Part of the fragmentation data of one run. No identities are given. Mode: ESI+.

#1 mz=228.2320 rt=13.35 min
over 40%: [128.104,192.189,193.220,211.239]
10 to 40%: [88.024,108.904,123.091,135.919,168.150,169.086,170.133,175.103,182.188]
up to 10%: [147.175]

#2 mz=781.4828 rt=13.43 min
over 40%: [390.309,763.496,781.473]
10 to 40%: [453.219,579.239,665.607,681.893,687.616,721.421,722.766,723.673,727.601,739.077,764.407]

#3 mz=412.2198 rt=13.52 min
over 40%: [355.151,356.158,412.221]
10 to 40%: [313.153]
up to 10%: [257.090,298.081,328.164,369.215]

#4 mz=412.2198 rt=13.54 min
over 40%: [356.155]
10 to 40%: [355.161,369.212]
up to 10%: [313.123,328.164,357.054,394.248,395.346]

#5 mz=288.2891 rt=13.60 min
over 40%: [288.293]
10 to 40%: [105.975,227.125,270.234,271.159]
up to 10%: [88.052,205.142,226.113,228.133,232.169,233.137,243.147,244.307,247.099]

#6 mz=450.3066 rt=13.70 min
over 40%: [391.224,392.253]
10 to 40%: [134.936,163.017,164.918,184.073,184.887,275.971,308.196,345.883,374.241]

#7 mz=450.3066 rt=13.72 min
over 40%: [392.319,450.311]
10 to 40%: [391.288,432.252,433.317]
up to 10%: [201.039,365.086,374.305,404.428,406.253,415.371,436.825,438.070,441.772]

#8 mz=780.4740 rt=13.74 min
over 40%: [467.864,695.584,696.717,704.334,720.889,722.389,762.578,763.630]
10 to 40%: [392.286,578.769,639.950,663.049,718.027,745.468]

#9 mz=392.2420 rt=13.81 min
over 40%: [307.185,308.187,392.245]
10 to 40%: [306.181]
up to 10%: [224.111,308.152,309.171,363.247,364.253,374.245]

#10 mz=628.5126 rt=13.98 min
over 40%: [516.447]
10 to 40%: [474.438,517.432]
up to 10%: [377.250,475.495,489.382,515.614,526.367,543.492,544.432,555.532,610.490,611.493,613.528]

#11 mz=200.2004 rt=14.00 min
over 40%: [200.201]
up to 10%: [177.009]

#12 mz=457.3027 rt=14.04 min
over 40%: [399.318]
10 to 40%: [439.233]
up to 10%: [146.935,337.194,341.302,397.408,398.707,401.243,401.903,421.246,425.405,440.328,448.480,449.412]

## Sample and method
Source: Homo sapiens
MS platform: LTQ Orbitrap Velos
Study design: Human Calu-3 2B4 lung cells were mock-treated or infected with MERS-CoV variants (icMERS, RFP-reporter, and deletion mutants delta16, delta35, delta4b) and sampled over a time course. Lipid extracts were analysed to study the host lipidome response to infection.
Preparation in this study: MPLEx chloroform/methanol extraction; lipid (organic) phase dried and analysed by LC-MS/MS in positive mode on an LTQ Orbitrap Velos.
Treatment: icMERS-CoV infection
Material: Calu-3 2B4 cells
Method: lipidomics, positive mode
Time: 0 hours
Title: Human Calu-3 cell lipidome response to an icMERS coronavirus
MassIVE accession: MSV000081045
